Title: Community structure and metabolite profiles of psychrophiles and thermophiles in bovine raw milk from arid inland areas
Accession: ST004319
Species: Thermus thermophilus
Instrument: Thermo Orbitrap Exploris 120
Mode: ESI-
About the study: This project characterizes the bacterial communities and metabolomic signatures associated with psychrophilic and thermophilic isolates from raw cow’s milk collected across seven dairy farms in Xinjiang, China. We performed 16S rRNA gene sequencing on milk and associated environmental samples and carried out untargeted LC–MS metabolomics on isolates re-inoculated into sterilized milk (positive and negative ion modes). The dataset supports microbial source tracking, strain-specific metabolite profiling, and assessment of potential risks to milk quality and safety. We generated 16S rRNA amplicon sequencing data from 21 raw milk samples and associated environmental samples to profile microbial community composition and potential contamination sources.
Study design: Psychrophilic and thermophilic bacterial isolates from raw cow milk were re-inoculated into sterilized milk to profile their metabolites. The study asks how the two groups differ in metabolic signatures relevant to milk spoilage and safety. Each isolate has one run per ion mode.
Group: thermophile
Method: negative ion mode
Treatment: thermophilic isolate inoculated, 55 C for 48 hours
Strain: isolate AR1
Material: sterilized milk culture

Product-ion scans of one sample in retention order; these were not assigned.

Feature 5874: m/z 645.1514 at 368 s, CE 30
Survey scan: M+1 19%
mass/charge  INTENSITY
91.9319      54
512.1639     96
627.5270     100

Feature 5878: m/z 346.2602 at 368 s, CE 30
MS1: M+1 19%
mass/charge  INTENSITY
90.9117      98
135.9886     100

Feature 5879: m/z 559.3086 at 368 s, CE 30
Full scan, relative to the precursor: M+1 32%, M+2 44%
mass/charge  INTENSITY
65.2160      71
87.6248      73
143.2512     72
154.1577     79
244.5708     65
391.2371     100
456.2597     68

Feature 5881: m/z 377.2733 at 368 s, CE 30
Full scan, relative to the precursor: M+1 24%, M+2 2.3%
mass/charge  INTENSITY
70.3546      80
129.1140     100

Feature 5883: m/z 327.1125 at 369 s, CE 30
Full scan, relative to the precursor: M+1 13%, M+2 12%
mass/charge  INTENSITY
90.0825      67
143.8275     62
281.2850     100

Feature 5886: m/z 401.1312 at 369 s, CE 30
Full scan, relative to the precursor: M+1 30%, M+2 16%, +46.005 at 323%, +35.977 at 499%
mass/charge  INTENSITY
251.0237     5
269.0342     100
270.0350     7
287.0451     3

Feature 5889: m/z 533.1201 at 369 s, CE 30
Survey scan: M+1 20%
mass/charge  INTENSITY
82.9613      55
366.8401     63
469.2158     100

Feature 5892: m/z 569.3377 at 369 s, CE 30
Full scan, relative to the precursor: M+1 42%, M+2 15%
mass/charge  INTENSITY
70.9714      2
335.3892     2
391.2350     100
392.2381     11
400.3145     2
505.3246     4
523.3316     3

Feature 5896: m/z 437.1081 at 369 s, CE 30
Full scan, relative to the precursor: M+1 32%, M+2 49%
mass/charge  INTENSITY
63.0508      2
124.9092     3
152.9967     4
162.9243     2
269.0343     100
269.0716     4
270.0352     7
287.0457     3
394.2412     2
401.1312     5

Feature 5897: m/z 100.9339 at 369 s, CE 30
mass/charge  INTENSITY
59.0140      1
73.0299      1
100.9339     100

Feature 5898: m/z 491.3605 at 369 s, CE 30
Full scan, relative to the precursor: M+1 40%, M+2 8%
mass/charge  INTENSITY
433.2641     100
434.2643     13

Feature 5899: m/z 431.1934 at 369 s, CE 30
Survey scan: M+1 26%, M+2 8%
mass/charge  INTENSITY
65.0733      7
162.9169     15
177.9042     12
178.9113     19
394.7450     7
413.1857     15
431.1942     100

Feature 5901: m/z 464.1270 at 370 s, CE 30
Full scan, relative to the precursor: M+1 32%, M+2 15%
mass/charge  INTENSITY
61.9885      100
405.2337     5
406.2350     2

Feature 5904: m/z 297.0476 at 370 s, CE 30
mass/charge  INTENSITY
101.9198     2
149.0095     16
168.9295     2
264.9845     15
281.0163     32
282.0174     4
297.0477     100

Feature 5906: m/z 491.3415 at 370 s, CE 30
mass/charge  INTENSITY
433.2638     100
434.2655     14

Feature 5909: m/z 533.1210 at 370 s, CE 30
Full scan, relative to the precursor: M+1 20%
mass/charge  INTENSITY
201.0425     100
206.7904     74
274.2103     75
295.1603     86
515.7209     68

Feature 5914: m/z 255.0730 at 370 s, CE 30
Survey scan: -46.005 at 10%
mass/charge  INTENSITY
61.4756      100
66.7738      86
73.4343      91
151.8785     89

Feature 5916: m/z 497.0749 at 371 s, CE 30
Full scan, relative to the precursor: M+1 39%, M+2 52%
mass/charge  INTENSITY
61.9886      2
80.9655      3
94.9815      4
100.9341     3
274.8827     6
283.2642     3
329.0005     4
346.9222     3
347.0129     4
461.0146     4
461.0988     100
462.1004     17

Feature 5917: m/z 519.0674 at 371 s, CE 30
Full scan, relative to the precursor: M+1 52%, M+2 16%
mass/charge  INTENSITY
82.1016      66
116.9287     100
184.1004     69
253.3077     78
272.3079     69
439.7651     83
464.5083     72

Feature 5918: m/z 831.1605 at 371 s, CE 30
mass/charge  INTENSITY
168.0433     27
224.0706     3
279.2335     86
280.2368     12
281.2492     72
282.2523     9
283.2651     31
284.2680     3
425.0415     3
465.0536     3
485.0594     3
508.3455     4
545.0807     4
565.0844     3
585.0927     4
605.0996     3
770.5942     4
771.6393     100

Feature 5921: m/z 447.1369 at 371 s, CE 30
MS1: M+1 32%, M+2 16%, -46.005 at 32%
mass/charge  INTENSITY
269.0343     100
270.0349     7
401.1299     4

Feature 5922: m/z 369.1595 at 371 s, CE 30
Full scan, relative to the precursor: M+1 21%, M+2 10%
mass/charge  INTENSITY
66.2970      62
74.6708      66
88.3947      73
168.9896     100
277.5548     64
306.8690     74
346.5146     70

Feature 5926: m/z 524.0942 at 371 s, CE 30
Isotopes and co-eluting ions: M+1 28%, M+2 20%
mass/charge  INTENSITY
61.9885      100
390.9673     5
391.2349     78
391.9669     4
392.2369     26
469.2104     5
470.2137     3

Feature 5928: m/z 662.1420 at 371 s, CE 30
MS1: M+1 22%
mass/charge  INTENSITY
202.3534     25
225.3430     27
241.2185     58
511.1678     100
529.1773     36

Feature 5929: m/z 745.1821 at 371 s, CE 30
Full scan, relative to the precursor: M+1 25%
mass/charge  INTENSITY
255.2346     26
267.2350     11
281.2488     100
282.2527     16
283.2638     10
317.3908     8
374.2926     9
439.0929     9
479.1050     11
519.1217     24
539.1255     33
698.3929     9
699.3749     12

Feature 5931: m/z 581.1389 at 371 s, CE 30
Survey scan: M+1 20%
mass/charge  INTENSITY
61.9885      21
89.8613      20
116.9290     65
264.9403     19
295.0575     30
315.0616     35
318.2968     22
335.0727     54
355.0779     100
375.0851     74
395.0921     28
415.0969     61
435.1016     38
513.8029     20

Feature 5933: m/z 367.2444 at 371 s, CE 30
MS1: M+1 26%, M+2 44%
mass/charge  INTENSITY
51.3358      100
94.0588      96

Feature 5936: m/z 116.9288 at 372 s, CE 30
mass/charge  INTENSITY
99.9260      2
116.9289     100

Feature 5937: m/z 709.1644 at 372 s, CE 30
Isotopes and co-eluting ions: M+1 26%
mass/charge  INTENSITY
270.2705     30
311.9807     34
383.0692     38
389.9716     29
403.0724     39
423.0819     34
443.0931     69
463.0994     70
503.1118     44
523.1169     100
583.3001     37

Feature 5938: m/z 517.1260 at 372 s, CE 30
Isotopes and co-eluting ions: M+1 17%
mass/charge  INTENSITY
92.9056      31
166.0946     34
299.0792     96
347.0115     100
349.0112     66
371.2292     59

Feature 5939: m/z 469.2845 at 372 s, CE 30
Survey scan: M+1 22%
mass/charge  INTENSITY
96.9603      3
100.9340     1
149.1805     1
317.1682     1
469.2852     100

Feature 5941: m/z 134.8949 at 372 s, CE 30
mass/charge  INTENSITY
134.0475     1
134.8663     5
134.8950     100
134.9224     1
134.9398     1

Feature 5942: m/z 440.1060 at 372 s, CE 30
mass/charge  INTENSITY
231.9039     38
269.0344     100
270.0359     77
271.0324     54
373.9444     37

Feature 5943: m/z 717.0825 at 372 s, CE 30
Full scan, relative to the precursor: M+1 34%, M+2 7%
mass/charge  INTENSITY
87.1065      6
116.9288     100
117.9293     6
255.2345     28
256.2350     8
267.2326     6
281.2490     73
282.2523     9
480.1873     6
505.1503     7

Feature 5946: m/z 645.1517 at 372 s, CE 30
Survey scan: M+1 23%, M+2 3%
mass/charge  INTENSITY
80.1047      7
108.9997     8
153.0379     8
247.2389     8
255.2351     12
299.0490     12
319.0561     22
339.0609     49
359.0681     52
359.1188     8
379.0760     37
399.0815     100
419.0883     56
434.4475     7
439.0980     20
459.1018     25
479.1071     55
512.1620     9
513.1742     8
579.7817     9
627.5215     25

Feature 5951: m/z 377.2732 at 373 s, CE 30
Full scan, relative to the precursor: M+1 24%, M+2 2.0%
mass/charge  INTENSITY
53.0813      77
170.0725     92
252.0564     100
260.3224     87
274.2417     87

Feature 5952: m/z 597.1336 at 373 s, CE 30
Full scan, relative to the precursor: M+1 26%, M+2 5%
mass/charge  INTENSITY
100.9339     6
103.0407     7
124.0050     8
330.9087     6
551.3094     100
552.3127     17

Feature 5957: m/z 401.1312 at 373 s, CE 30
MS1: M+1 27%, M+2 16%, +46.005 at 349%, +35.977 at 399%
mass/charge  INTENSITY
251.0238     5
269.0344     100
270.0351     6

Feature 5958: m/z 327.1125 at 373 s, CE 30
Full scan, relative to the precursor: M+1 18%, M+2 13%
mass/charge  INTENSITY
122.9189     99
228.7072     100
281.2851     99
285.5120     95

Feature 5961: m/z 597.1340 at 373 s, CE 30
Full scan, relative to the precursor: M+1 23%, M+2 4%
mass/charge  INTENSITY
103.0406     5
116.9289     6
265.0300     3
287.0306     9
307.0369     6
308.0424     3
351.0699     2
371.0747     4
391.0777     4
392.0836     4
411.0825     4
419.2669     3
431.0926     6
432.0943     4
465.2729     2
484.9572     7
493.2318     5
507.3239     2
551.2001     4
551.2188     2
551.3089     100
552.3111     64
553.3139     9

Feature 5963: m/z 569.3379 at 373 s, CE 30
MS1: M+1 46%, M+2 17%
mass/charge  INTENSITY
391.1694     3
391.2351     100
392.2384     14
523.3312     7

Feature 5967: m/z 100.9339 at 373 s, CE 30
mass/charge  INTENSITY
73.0297      1
100.9339     100

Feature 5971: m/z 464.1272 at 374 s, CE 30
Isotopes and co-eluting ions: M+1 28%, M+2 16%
mass/charge  INTENSITY
61.9885      100
405.2317     9
406.2312     3

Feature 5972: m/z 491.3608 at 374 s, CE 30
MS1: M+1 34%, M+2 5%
mass/charge  INTENSITY
433.2643     100
434.2651     14

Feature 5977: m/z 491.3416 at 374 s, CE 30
mass/charge  INTENSITY
433.2641     100
434.2667     12

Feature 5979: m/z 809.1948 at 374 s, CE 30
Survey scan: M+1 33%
mass/charge  INTENSITY
84.9010      22
100.9340     47
249.0878     23
279.2320     38
283.2626     28
331.2655     27
422.3968     24
443.0829     38
463.0940     32
492.9346     27
503.1009     30
563.1193     33
583.1326     100
603.1389     44

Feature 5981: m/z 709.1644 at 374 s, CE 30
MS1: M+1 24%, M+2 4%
mass/charge  INTENSITY
116.9287     26
323.0500     20
324.0532     22
343.0550     30
344.0570     27
363.0616     43
364.0648     36
383.0695     50
384.0709     43
388.9667     24
403.0751     57
404.0783     48
423.0822     47
424.0857     46
424.3541     34
443.0880     100
444.0917     80
450.3690     34
463.0942     65
464.0993     66
483.1039     29
484.1044     41
523.1133     62
524.1194     94
541.2512     37
544.1250     26
583.3018     33
675.5078     38

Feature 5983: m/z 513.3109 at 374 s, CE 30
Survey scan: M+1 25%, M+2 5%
mass/charge  INTENSITY
57.0357      4
96.9605      2
147.0062     1
513.3118     100

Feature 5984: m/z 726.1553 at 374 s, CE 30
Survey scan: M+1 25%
mass/charge  INTENSITY
161.0285     19
249.9190     18
279.2343     57
281.2489     100
421.3368     16
557.9955     25
646.4832     46
680.6195     30

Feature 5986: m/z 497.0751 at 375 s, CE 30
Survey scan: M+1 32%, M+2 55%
mass/charge  INTENSITY
94.9813      4
100.9345     3
274.8824     7
328.9985     3
346.9189     2
347.0134     5
387.3522     2
388.9720     2
461.0149     4
461.0988     100
462.1007     13

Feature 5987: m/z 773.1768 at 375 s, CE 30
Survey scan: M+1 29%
mass/charge  INTENSITY
87.1004      5
116.9291     32
168.0436     10
196.8968     12
281.2490     100
282.2538     16
283.2651     38
309.2808     12
427.0822     7
447.0823     12
467.0908     18
475.0393     6
487.0922     14
506.3456     5
507.1047     12
547.1154     11
567.1213     16
587.1326     6
641.0080     12
